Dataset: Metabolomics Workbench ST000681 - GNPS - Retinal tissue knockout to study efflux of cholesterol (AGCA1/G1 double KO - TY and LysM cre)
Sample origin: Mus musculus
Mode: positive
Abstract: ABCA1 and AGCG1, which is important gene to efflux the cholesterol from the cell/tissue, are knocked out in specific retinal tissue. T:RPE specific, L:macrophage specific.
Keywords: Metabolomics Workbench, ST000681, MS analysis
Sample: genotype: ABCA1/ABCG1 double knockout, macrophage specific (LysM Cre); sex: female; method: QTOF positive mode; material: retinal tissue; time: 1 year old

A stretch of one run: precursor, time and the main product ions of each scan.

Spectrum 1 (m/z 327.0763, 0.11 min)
#mass	intensity
327.0768	100
174.9929	25
310.2304	23
153.0690	18
250.9976	15
152.0614	13
251.0501	11
233.0342	10
59.0536	9
98.9836	8

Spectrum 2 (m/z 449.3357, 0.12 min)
#mass	intensity
327.0794	100
310.2308	38
59.0624	25
327.0078	23
327.1791	23
233.0349	20
250.9986	19
174.9908	18
327.1364	18
251.0427	15

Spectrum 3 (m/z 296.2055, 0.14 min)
#mass	intensity
149.0225	100
279.1648	13
205.0857	12

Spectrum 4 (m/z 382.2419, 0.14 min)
#mass	intensity
149.0243	100
279.1650	48
205.0853	24
382.2449	22
365.2239	13
231.1611	12
115.0758	10
203.1268	9
347.2421	7
173.1164	7

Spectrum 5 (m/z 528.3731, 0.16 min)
#mass	intensity
470.3315	100
528.3762	70
453.3054	44
382.2775	29
511.3532	21
470.2485	17
382.2387	14
175.1317	13
203.1267	13
233.1727	12

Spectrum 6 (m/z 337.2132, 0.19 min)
#mass	intensity
301.1407	100
59.0625	73
337.2137	12

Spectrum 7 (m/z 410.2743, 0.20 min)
#mass	intensity
410.2763	100
301.1402	92
337.2151	55
132.1368	19
337.1251	9
279.0918	9
337.1547	6
337.2472	5
115.0771	5
203.1255	4

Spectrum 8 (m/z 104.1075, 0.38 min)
#mass	intensity
60.0802	100
58.0648	70
59.0717	9

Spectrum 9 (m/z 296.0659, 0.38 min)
#mass	intensity
296.0648	100
114.8917	62
149.0237	33
236.9941	15
104.1052	11
279.1499	11
213.9718	8
136.9370	7
198.0882	7
86.1004	7

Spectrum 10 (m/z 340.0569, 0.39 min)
#mass	intensity
242.0785	100
203.9316	82
296.0643	33
201.9335	29
183.0057	27
219.9472	25
136.9406	23
301.9461	21
137.9414	17
149.0249	14

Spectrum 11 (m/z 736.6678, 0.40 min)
#mass	intensity
586.8061	100
292.8763	94
488.8309	83
308.8494	69
684.7867	58
736.6688	55
540.7151	42
234.9160	35
638.6945	31
562.7634	30

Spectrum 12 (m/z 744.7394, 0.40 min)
#mass	intensity
292.8747	100
744.7450	79
586.8057	74
488.8326	63
736.6727	60
308.8506	56
564.7582	54
294.8735	51
540.7133	49
466.7812	46
